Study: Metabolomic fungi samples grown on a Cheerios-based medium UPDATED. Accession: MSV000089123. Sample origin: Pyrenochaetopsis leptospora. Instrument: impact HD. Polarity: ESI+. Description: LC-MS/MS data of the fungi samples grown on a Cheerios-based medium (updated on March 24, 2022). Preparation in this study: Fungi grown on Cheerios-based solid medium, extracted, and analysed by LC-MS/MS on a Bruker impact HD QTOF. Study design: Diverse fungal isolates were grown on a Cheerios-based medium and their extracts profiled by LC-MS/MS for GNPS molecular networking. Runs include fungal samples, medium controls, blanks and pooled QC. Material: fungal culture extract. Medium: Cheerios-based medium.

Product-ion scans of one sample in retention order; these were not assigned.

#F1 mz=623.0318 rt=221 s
623.0309/100,
540.0055/83,
477.9897/32,
558.0164/26,
475.9927/22,
455.9864/18,
415.9729/14,
393.9701/13,
413.9762/9,
541.0131/9,
351.9605/6,
331.9535/6,
478.9855/5,
269.9395/5

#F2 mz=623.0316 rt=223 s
623.0317/100,
540.0067/85,
558.0184/28,
477.9893/27,
475.9940/19,
455.9883/13,
393.9726/13,
413.9749/12,
415.9719/11,
541.0107/10,
351.9587/6,
457.9821/6,
331.9553/5,
333.9476/5

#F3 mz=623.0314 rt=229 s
623.0320/100,
540.0057/78,
558.0173/27,
477.9896/26,
455.9879/15,
475.9951/13,
393.9695/12,
415.9723/10,
413.9734/9,
331.9505/8,
541.0062/8,
351.9594/6,
269.9384/6,
457.9855/5

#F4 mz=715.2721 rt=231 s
545.2630/100,
477.2007/57,
462.1756/51,
476.1935/42,
530.2407/32,
444.1686/19,
546.2681/19,
399.1447/18,
445.1537/18,
123.0415/18,
459.1656/18,
461.1766/15,
478.2036/14,
137.0581/13

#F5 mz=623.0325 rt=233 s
623.0326/100,
540.0064/72,
477.9897/27,
558.0154/23,
393.9721/15,
475.9911/15,
455.9886/13,
331.9532/12,
415.9739/10,
419.2075/9,
541.0107/8,
289.9449/7,
413.9797/6,
351.9598/6

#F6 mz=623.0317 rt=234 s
623.0317/100,
540.0059/72,
477.9887/31,
558.0137/26,
475.9937/17,
455.9873/15,
393.9701/13,
541.0083/12,
413.9757/9,
415.9706/8,
331.9533/7,
457.9828/6,
351.9582/6,
559.0229/5

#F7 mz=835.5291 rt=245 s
451.2917/100,
452.2950/25,
324.1914/21,
296.1960/15,
100.1112/15,
453.2978/4,
72.0821/3

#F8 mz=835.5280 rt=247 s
451.2920/100,
452.2939/28,
324.1927/20,
296.1976/18,
100.1121/14,
72.0815/8,
453.2968/5,
297.1984/4,
325.1947/4

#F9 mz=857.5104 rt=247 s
857.5104/100,
746.4419/49,
728.4293/26,
381.2132/25,
296.1610/25,
254.1504/24,
747.4436/23,
619.3463/23,
475.2914/11,
540.2225/11,
169.0983/9,
181.0839/7,
729.4307/7,
137.0585/7

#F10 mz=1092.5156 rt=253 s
584.2501/100,
585.2541/38,
586.2560/10,
566.2390/6

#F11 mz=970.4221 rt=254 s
584.2499/100,
585.2523/37,
105.0698/12,
586.2567/7,
387.1807/5,
121.0645/4

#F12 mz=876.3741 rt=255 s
584.2484/100,
585.2493/46,
586.2596/17,
123.0804/15,
483.2218/8,
123.0421/8,
181.0808/8,
399.1969/8,
425.2133/7,
223.0931/7,
471.2332/7,
437.2178/7,
197.0729/7,
113.0583/7

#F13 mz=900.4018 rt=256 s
584.2493/100,
585.2520/35,
123.0405/16,
239.1267/12,
195.1028/12,
383.1614/11,
123.0790/11,
511.2563/10,
467.1883/10,
97.0657/10,
325.1629/10,
265.1328/9,
179.1056/9,
115.0745/9

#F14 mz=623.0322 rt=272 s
623.0331/100,
540.0053/79,
477.9896/33,
558.0180/26,
455.9862/16,
393.9708/15,
415.9743/14,
475.9979/12,
413.9751/11,
331.9539/10,
541.0071/10,
351.9586/6,
437.1947/6,
457.9859/5

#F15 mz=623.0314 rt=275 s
623.0320/100,
540.0062/78,
477.9920/26,
558.0139/24,
475.9940/18,
393.9716/16,
455.9883/16,
541.0106/11,
415.9737/10,
413.9771/10,
331.9515/6,
351.9600/6,
269.9384/5,
353.9514/4

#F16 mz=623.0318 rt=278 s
623.0317/100,
540.0057/78,
477.9890/27,
558.0174/27,
455.9895/15,
393.9698/14,
475.9963/11,
415.9750/11,
413.9777/10,
541.0093/8,
351.9606/7,
331.9528/6,
457.9844/5,
353.9540/5

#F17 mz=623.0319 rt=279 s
623.0330/100,
540.0061/79,
477.9911/33,
558.0156/23,
393.9719/19,
475.9925/16,
455.9873/16,
415.9725/13,
413.9768/12,
582.2675/10,
541.0094/8,
457.9818/7,
123.0412/6,
351.9561/6

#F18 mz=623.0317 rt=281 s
623.0332/100,
540.0047/79,
477.9892/28,
558.0175/24,
393.9719/16,
475.9929/16,
413.9766/15,
455.9854/13,
541.0107/9,
331.9552/8,
415.9748/8,
289.9445/7,
319.1451/6,
351.9628/5

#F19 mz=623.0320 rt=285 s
623.0319/100,
540.0076/69,
477.9892/29,
558.0186/25,
393.9709/17,
475.9944/14,
455.9872/12,
413.9783/10,
541.0109/7,
415.9730/6,
351.9597/5,
331.9548/5,
289.9428/5,
478.9851/5

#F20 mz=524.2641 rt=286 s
524.2644/100,
202.0494/87,
184.0733/34,
148.0382/27,
203.0532/13,
189.1637/12,
185.0765/10,
133.1015/5,
106.0286/4,
390.2050/4,
147.1153/3,
122.0585/3,
109.1029/3

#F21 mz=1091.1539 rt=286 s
381.2132/100,
993.5732/39,
254.1502/35,
994.5801/32,
296.1595/31,
837.4863/25,
382.2146/22,
457.2812/19,
908.5259/17,
838.4900/16,
738.4175/16,
613.3675/14,
960.5992/13,
851.5345/12

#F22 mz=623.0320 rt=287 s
623.0312/100,
540.0055/74,
558.0176/27,
477.9893/26,
455.9873/15,
475.9911/14,
393.9707/14,
413.9763/11,
415.9735/10,
541.0101/9,
331.9529/8,
457.9836/6,
289.9439/6,
351.9568/4

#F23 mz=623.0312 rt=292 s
623.0321/100,
540.0042/80,
477.9880/25,
558.0177/20,
393.9705/18,
475.9937/15,
455.9886/12,
415.9721/10,
541.0078/8,
413.9762/6,
353.9548/5,
331.9566/5,
123.0409/4

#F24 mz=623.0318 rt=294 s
623.0330/100,
540.0068/93,
477.9888/30,
558.0168/23,
475.9928/19,
393.9705/18,
455.9883/14,
541.0121/10,
413.9776/9,
331.9550/8,
415.9740/8,
353.9565/6,
351.9585/5,
457.9824/5

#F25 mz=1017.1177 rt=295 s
381.2151/100,
296.1611/49,
254.1496/32,
382.2172/29,
979.5691/28,
980.5649/22,
738.4178/17,
443.2607/17,
823.4653/16,
851.5461/15,
123.0412/12,
225.1214/11,
739.4261/11,
599.3577/10

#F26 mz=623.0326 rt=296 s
623.0330/100,
540.0062/78,
477.9883/34,
452.2445/28,
558.0176/23,
393.9710/18,
455.9883/17,
475.9919/14,
413.9776/12,
541.0123/12,
331.9537/8,
289.9433/7,
123.0415/7,
415.9720/7

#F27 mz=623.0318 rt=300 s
623.0321/100,
540.0058/84,
477.9896/32,
558.0180/29,
475.9918/18,
393.9679/14,
455.9890/13,
413.9787/11,
415.9707/11,
541.0075/10,
351.9605/8,
331.9546/8,
123.0410/5,
457.9829/5

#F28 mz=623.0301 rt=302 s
623.0309/100,
540.0060/78,
477.9886/31,
558.0198/27,
475.9933/23,
393.9725/17,
413.9755/13,
455.9882/11,
541.0071/11,
331.9537/9,
415.9785/9,
351.9602/7,
289.9459/6,
287.9448/5

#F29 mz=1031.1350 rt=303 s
381.2136/100,
296.1606/44,
254.1487/35,
993.5745/32,
837.4907/22,
994.5801/18,
382.2177/18,
613.3740/18,
457.2783/17,
865.5530/14,
571.3768/11,
908.5242/11,
528.3214/10,
840.5583/10

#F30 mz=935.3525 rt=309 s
327.1109/100,
345.1213/24,
328.1141/21,
346.1240/6,
305.1295/4,
324.1041/4

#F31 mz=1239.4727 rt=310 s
327.1105/100,
345.1203/31,
328.1139/20,
346.1216/4

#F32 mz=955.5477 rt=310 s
300.1936/100,
445.2426/85,
346.1769/76,
360.1903/46,
542.2941/35,
446.2482/32,
841.4849/32,
305.1328/30,
482.2963/29,
624.3760/28,
277.1522/25,
199.1057/25,
528.2804/21,
625.3781/21

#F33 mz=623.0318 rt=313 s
623.0314/100,
540.0049/84,
477.9889/29,
558.0178/28,
393.9686/20,
455.9861/15,
475.9944/15,
413.9765/14,
415.9732/10,
541.0078/9,
457.9828/7,
331.9525/6,
351.9622/6,
478.9941/5

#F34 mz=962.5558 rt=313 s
445.2471/100,
300.1920/77,
346.1788/61,
360.1942/47,
638.3865/45,
542.3060/40,
277.1530/37,
446.2485/32,
199.1076/28,
482.3010/26,
397.2414/25,
543.2960/17,
181.0844/16,
660.4222/15

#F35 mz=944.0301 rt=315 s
263.1391/100,
445.2460/77,
346.1773/40,
638.3902/24,
446.2471/20,
264.1424/17,
841.4796/16,
360.1943/15,
466.2592/14,
660.4302/14,
639.3901/14,
319.1425/12,
539.3194/10,
542.2943/9

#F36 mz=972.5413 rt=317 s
334.1765/100,
445.2446/89,
360.1919/56,
346.1759/55,
542.2970/51,
624.3708/39,
516.2830/29,
841.4822/23,
446.2483/23,
397.2447/21,
335.1796/21,
543.3008/17,
199.1077/16,
756.4274/16

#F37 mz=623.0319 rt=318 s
623.0316/100,
540.0071/84,
477.9905/27,
558.0155/24,
393.9703/18,
475.9935/15,
455.9877/14,
541.0073/12,
413.9761/10,
415.9738/8,
351.9607/8,
123.0419/6,
331.9559/6,
524.3159/5

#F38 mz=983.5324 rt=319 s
334.1758/100,
445.2446/87,
346.1765/60,
360.1923/48,
335.1797/40,
446.2469/38,
542.2992/32,
638.3889/28,
516.2822/26,
347.1768/22,
639.3925/21,
199.1074/21,
543.3025/19,
841.4795/16

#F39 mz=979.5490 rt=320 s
334.1764/100,
445.2447/83,
346.1765/55,
360.1919/48,
638.3883/38,
542.2971/34,
446.2479/24,
516.2825/23,
199.1078/20,
335.1796/19,
397.2457/18,
841.4829/17,
639.3896/13,
756.4297/13

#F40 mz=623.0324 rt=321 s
623.0316/100,
540.0071/78,
477.9897/31,
558.0170/23,
475.9927/19,
455.9867/16,
393.9727/11,
415.9690/10,
457.9833/8,
413.9754/8,
541.0089/7,
351.9596/7,
181.0821/6,
289.9438/6

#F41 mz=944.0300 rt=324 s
277.1552/100,
445.2455/59,
346.1773/38,
624.3734/32,
360.1916/24,
542.2971/19,
446.2476/17,
278.1583/16,
841.4832/13,
199.1077/13,
625.3774/11,
397.2449/11,
347.1790/10,
318.1809/10

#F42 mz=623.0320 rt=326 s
623.0325/100,
540.0076/70,
477.9888/27,
558.0139/21,
455.9871/16,
475.9929/16,
393.9696/14,
415.9732/9,
541.0079/8,
331.9546/8,
413.9760/6,
353.9548/5,
289.9423/5,
181.0869/4

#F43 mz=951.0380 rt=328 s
277.1554/100,
445.2447/56,
346.1768/43,
638.3859/29,
360.1937/20,
278.1587/18,
542.2978/17,
446.2487/15,
841.4835/14,
639.3926/13,
397.2477/12,
199.1084/12,
539.3205/12,
84.0805/10

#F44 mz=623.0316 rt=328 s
623.0320/100,
540.0045/77,
477.9891/32,
558.0152/26,
455.9854/15,
475.9954/14,
413.9743/13,
393.9694/11,
541.0082/11,
331.9540/9,
415.9739/8,
351.9621/8,
289.9424/6,
329.9588/5

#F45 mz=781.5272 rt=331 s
781.5287/100,
184.0734/11,
255.1190/2,
137.0607/2,
181.0847/2,
179.1059/2,
123.0421/2,
295.1494/2,
221.1149/1,
253.1074/1,
99.0429/1,
163.0733/1,
209.0788/1,
113.0596/1

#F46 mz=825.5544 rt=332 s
825.5539/100,
137.0573/11,
237.1109/11,
123.0392/10,
255.1199/9,
193.0891/8,
139.0751/7,
351.1779/7,
737.5023/7,
251.1229/7,
441.2893/7,
267.1183/6,
295.1537/6,
489.2360/5

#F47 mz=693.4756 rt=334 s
693.4740/100,
341.1594/7,
197.0782/7,
123.0780/7,
355.2805/5,
223.0935/5,
157.0847/5,
123.0415/5,
111.0811/5,
209.0763/5,
237.1174/5,
193.0830/5,
387.2033/5,
97.0633/5

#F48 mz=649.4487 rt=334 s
649.4506/100,
361.2727/7,
123.0401/6,
181.0855/6,
329.1564/5,
137.0582/4,
311.1470/4,
253.1015/4,
255.1198/4,
647.4064/4,
195.0989/4,
341.1573/3,
197.0759/3,
125.0598/3

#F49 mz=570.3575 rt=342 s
222.1277/100,
280.1693/80,
340.3222/61,
512.3166/46,
513.3201/21,
281.1736/21,
223.1306/20,
283.2639/17,
442.2731/16,
568.5422/15,
341.3245/15,
170.1549/14,
568.4540/12,
181.0833/9

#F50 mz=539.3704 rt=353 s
407.2423/100,
321.1815/99,
395.2543/47,
317.1507/29,
322.1835/19,
293.1859/17,
396.2600/16,
265.1900/14,
245.1657/10,
367.2597/9,
469.3298/8,
123.0813/8,
289.1518/8,
123.0394/7

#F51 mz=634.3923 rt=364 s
634.3945/100,
319.1457/49,
287.1177/38,
415.1427/17,
255.1217/14,
385.1643/13,
123.0410/12,
201.1028/10,
329.1580/9,
193.0834/9,
105.0341/9,
197.0774/9,
237.1069/8,
288.1229/8

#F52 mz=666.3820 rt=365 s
407.2406/100,
408.2443/29,
295.1523/25,
309.1678/11,
266.1507/10,
151.0730/10,
423.2345/9,
123.0413/8,
280.1631/6,
152.0803/6,
165.0894/5,
123.0816/5,
197.0788/5,
137.0561/5

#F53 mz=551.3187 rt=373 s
551.3199/100,
123.0809/23,
495.2622/19,
123.0414/18,
209.0780/17,
135.1151/15,
195.0957/15,
243.1009/15,
95.0850/14,
97.0648/14,
137.0573/13,
145.0988/13,
309.1629/13,
295.1509/12

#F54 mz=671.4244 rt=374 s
671.4250/100,
360.2145/36,
407.2409/31,
361.2182/7,
408.2449/7,
615.3641/4,
450.2694/2,
376.1946/2,
137.0564/2,
669.4092/2,
449.2692/2,
369.1851/2,
375.1908/2,
616.3603/2

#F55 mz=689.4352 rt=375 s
689.4354/100,
123.0409/17,
255.1226/15,
329.1598/14,
687.3984/14,
197.0790/14,
385.1816/12,
137.0581/9,
195.0987/9,
211.0910/8,
341.1585/8,
415.1927/7,
381.1933/7,
209.0793/7

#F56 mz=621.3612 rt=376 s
621.3610/100,
540.0056/8,
521.3088/6,
519.2914/3,
558.0173/3,
477.9883/3,
565.2978/2,
522.3132/2,
475.9894/2,
455.9907/2,
618.3594/1,
619.4362/1,
393.9721/1,
413.9755/1

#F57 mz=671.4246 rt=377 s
671.4245/100,
360.2149/74,
407.2415/72,
361.2183/17,
408.2446/16,
450.2695/9,
449.2657/7,
329.1571/5,
181.0843/5,
123.0403/5,
137.0563/5,
376.1926/5,
255.1185/4,
209.0807/4

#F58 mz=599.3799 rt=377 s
331.1551/100,
322.1293/94,
276.1234/82,
232.1331/82,
230.1179/49,
304.1176/41,
294.1341/35,
257.0818/31,
378.1906/27,
275.0911/27,
548.3204/26,
247.0965/25,
169.0486/23,
332.1601/20

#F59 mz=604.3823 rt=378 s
604.3826/100,
602.3669/13,
548.3193/8,
549.3231/2,
546.3029/1,
474.2451/1

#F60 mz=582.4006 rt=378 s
232.1335/100,
230.1176/93,
276.1234/82,
322.1287/51,
302.1028/44,
304.1183/37,
294.1350/33,
204.1385/31,
248.1282/25,
179.0336/24,
169.0495/19,
258.1127/16,
202.1228/15,
231.1208/15

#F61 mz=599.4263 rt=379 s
546.3037/100,
230.1172/58,
302.1024/43,
276.1227/40,
547.3091/19,
322.1302/19,
332.1866/16,
428.2404/16,
179.0335/14,
528.2930/12,
472.2300/12,
274.1072/11,
231.1210/10,
490.2422/10

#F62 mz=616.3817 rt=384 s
616.3825/100,
562.3348/28,
336.1445/10,
290.1394/9,
244.1332/7,
560.3207/7,
246.1487/6,
329.1567/6,
181.0852/6,
105.0327/6,
563.3357/5,
369.1700/5,
318.1352/5,
255.1201/5

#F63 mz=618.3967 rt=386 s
616.3810/100,
618.3964/68,
540.0073/61,
105.0333/25,
295.0969/20,
369.1703/18,
123.0423/18,
558.0157/15,
329.1583/14,
477.9865/13,
393.9724/13,
443.2459/12,
267.1022/12,
475.9916/9

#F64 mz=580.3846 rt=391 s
580.3853/100,
404.2432/31,
302.1747/28,
478.3168/25,
362.2324/18,
330.1706/15,
348.1801/12,
405.2472/10,
524.3224/9,
376.2498/8,
479.3213/7,
274.1060/7,
202.1236/6,
228.1017/5

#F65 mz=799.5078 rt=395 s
799.5080/100,
407.2404/25,
488.2982/18,
663.4079/16,
279.1574/12,
664.4127/7,
184.0727/6,
489.3014/5,
408.2437/5,
151.0721/3,
360.2125/2,
280.1601/2,
219.1227/2,
797.4908/2

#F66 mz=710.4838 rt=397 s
376.1392/100,
330.1337/89,
284.1283/72,
302.1387/70,
348.1446/68,
386.1970/43,
286.1440/40,
394.1497/33,
404.2069/28,
358.1285/26,
312.1227/25,
314.1382/21,
377.1425/21,
358.2024/19

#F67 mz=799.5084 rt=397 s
799.5076/100,
407.2398/45,
488.2990/40,
184.0741/16,
663.4089/16,
578.3531/14,
577.3519/9,
489.2995/9,
652.4268/7,
504.2759/7,
408.2447/7,
664.4106/5,
503.2766/4,
429.2063/4

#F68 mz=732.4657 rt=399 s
732.4656/100,
730.4499/27,
676.4023/6,
677.4054/2,
674.3867/2,
675.3892/1

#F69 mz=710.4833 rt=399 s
330.1338/100,
376.1393/84,
284.1280/81,
302.1381/74,
386.1959/63,
348.1439/57,
286.1431/40,
374.1236/38,
358.2007/30,
358.1286/27,
394.1508/24,
404.2074/22,
312.1224/21,
256.1335/21

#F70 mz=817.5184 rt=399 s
817.5193/100,
761.4547/3,
814.5266/2,
137.0585/2,
762.4586/1,
645.4092/1,
197.0764/1,
459.2217/1,
255.1212/1,
123.0405/1,
271.1146/1,
813.5157/1,
387.2002/1,
195.0991/1

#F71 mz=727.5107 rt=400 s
674.3875/100,
676.4007/32,
675.3926/30,
284.1291/29,
386.1989/29,
330.1324/26,
460.2704/24,
279.1573/24,
358.2018/23,
376.1394/22,
374.1244/22,
724.4645/19,
600.3155/16,
348.1415/14

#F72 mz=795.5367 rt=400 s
577.3471/100,
651.4194/52,
578.3539/45,
503.2772/43,
184.0734/31,
429.2002/27,
447.2132/22,
407.2396/21,
652.4251/20,
401.2058/20,
549.3527/18,
475.2785/15,
504.2787/15,
261.2207/14

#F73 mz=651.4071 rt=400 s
651.4077/100,
649.3925/45,
595.3458/8,
593.3326/3,
596.3487/3,
279.1563/2,
123.0410/1,
594.3335/1,
521.2725/1

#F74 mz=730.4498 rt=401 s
730.4501/100,
674.3871/7,
676.3995/6,
279.1585/5,
184.0727/4,
123.0412/3,
181.0839/2,
675.3876/2,
237.1106/2,
255.1180/2,
369.1897/2,
385.1826/2,
267.1219/2,
677.4078/2

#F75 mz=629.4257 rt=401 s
277.1428/100,
203.0698/72,
329.1581/46,
123.0407/32,
293.0653/29,
379.2123/29,
249.0762/28,
221.0810/28,
305.1422/27,
249.1482/26,
255.1208/25,
193.0835/24,
175.0737/23,
137.0560/22

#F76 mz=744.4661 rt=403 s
744.4661/100,
688.4031/5,
690.4211/3,
689.4066/2,
123.0421/1,
691.4214/1,
344.1486/1,
253.1048/1,
255.1183/1,
181.0827/1,
329.1564/1,
390.1519/1,
385.1813/1,
195.1001/1

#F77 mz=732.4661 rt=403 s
732.4640/100,
730.4514/45,
184.0734/30,
123.0410/21,
255.1216/19,
197.0777/17,
137.0555/13,
385.1829/13,
387.1985/13,
195.1014/13,
729.5012/12,
181.0831/12,
477.3184/11,
211.0957/11

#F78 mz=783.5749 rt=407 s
393.2981/100,
413.2663/60,
394.3021/25,
414.2699/13,
301.1409/8,
184.0748/8,
397.1818/3,
415.2754/3,
123.0410/3

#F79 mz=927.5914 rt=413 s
927.5922/100,
407.2404/18,
616.3815/17,
219.1235/7,
617.3854/5,
279.1574/4,
266.1490/4,
151.0723/4,
663.4102/3,
408.2417/3,
347.2072/3,
501.2260/2,
360.2090/2,
664.4150/2

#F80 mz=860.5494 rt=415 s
860.5491/100,
858.5322/7,
804.4859/3,
805.4908/1

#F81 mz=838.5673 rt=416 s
402.1549/100,
448.1601/48,
384.1443/46,
458.2170/37,
420.1658/33,
514.2803/31,
356.1497/30,
403.1584/24,
504.2234/23,
430.1500/22,
338.1391/21,
374.1592/20,
440.2063/18,
459.2198/14

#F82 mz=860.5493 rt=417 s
860.5493/100,
858.5344/16,
804.4862/3,
805.4890/1,
802.4684/1

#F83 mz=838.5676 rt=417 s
402.1551/100,
458.2181/51,
384.1450/51,
448.1615/44,
420.1643/35,
514.2797/34,
356.1500/34,
338.1384/24,
403.1573/23,
504.2228/23,
430.1502/22,
374.1606/21,
440.2091/18,
459.2190/13

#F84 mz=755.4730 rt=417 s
755.4703/100,
184.0729/31,
319.0823/13,
301.0717/10,
753.4557/9,
375.1460/9,
321.0976/8,
377.1588/7,
357.1355/7,
403.2119/7,
431.2056/6,
333.1350/6,
329.1400/6,
123.0415/6

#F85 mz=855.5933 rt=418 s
402.1537/100,
804.4888/90,
802.4715/76,
448.1611/75,
458.2153/73,
514.2796/65,
384.1434/57,
420.1646/56,
504.2221/51,
634.3573/35,
430.1481/34,
356.1514/32,
374.1600/32,
476.2285/31

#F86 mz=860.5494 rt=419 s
860.5485/100,
858.5341/69,
804.4817/3,
802.4713/3

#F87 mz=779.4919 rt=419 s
779.4916/100,
777.4771/27,
723.4290/4,
721.4119/2,
724.4335/1

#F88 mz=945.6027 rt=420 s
945.6031/100,
942.6101/5,
941.6003/3,
889.5422/2,
123.0409/2,
943.6047/2,
407.2364/2,
181.0841/2,
209.0777/1,
195.0993/1,
890.5354/1,
197.0732/1,
489.2246/1,
137.0582/1

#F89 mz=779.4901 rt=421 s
777.4753/100,
779.4907/97,
721.4125/5,
723.4257/4

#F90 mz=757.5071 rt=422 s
257.0809/100,
755.4704/96,
405.2268/63,
331.1541/56,
433.2223/45,
184.0730/44,
359.1484/34,
479.3006/29,
507.2961/28,
229.0850/24,
377.1596/23,
303.0867/20,
303.1593/20,
275.0915/19

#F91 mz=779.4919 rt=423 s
779.4916/100,
777.4764/18,
723.4292/4,
724.4374/2,
721.4109/1,
649.3569/1,
184.0719/1,
123.0417/1,
255.1213/1,
209.0768/1
